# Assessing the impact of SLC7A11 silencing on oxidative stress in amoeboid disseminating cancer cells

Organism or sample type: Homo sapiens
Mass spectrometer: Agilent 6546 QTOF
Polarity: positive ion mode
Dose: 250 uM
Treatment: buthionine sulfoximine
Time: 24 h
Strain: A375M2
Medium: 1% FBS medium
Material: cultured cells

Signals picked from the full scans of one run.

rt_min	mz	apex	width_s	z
8.76	100.111	4.3e3	6	-
8.77	351.243	2.0e4	11	3
8.77	406.784	8.1e3	17	2
8.79	140.950	1.2e4	67	-
8.79	823.254	9.4e3	4	1
8.79	130.049	6.0e3	36	-
8.79	852.921	5.7e3	8	-
8.79	1023.102	4.9e3	7	-
8.79	853.249	4.4e3	8	-
8.79	922.006	4.1e3	45	-
8.81	706.081	2.2e4	6	-
8.81	706.224	2.2e4	6	-
8.81	705.936	1.9e4	6	-
8.81	823.925	1.7e4	5	-
8.81	823.425	1.7e4	6	3
8.81	706.368	1.6e4	6	-
8.81	504.346	1.5e4	12	2
8.81	706.509	1.4e4	5	-
8.81	202.106	1.3e4	27	-
8.81	193.138	1.1e4	10	-
8.81	988.511	9.4e3	6	-
8.81	705.795	8.1e3	5	1
8.81	848.931	7.9e3	6	-
8.81	617.823	6.7e3	4	2
8.81	853.088	5.5e3	4	-
8.81	617.949	5.4e3	7	-
8.81	987.715	5.1e3	4	-
8.81	618.199	4.9e3	4	-
8.81	414.851	4.3e3	35	-
8.82	293.190	1.8e4	4	2
8.82	988.309	1.3e4	6	-
8.82	988.107	9.9e3	7	-
8.82	987.910	9.2e3	7	-
8.82	336.567	7.8e3	8	3
8.82	823.261	6.5e3	7	-
8.82	988.708	6.0e3	6	-
8.82	618.072	5.6e3	5	-
8.82	706.654	4.8e3	7	-
8.82	402.211	4.6e3	8	-
8.84	346.221	1.2e4	6	-
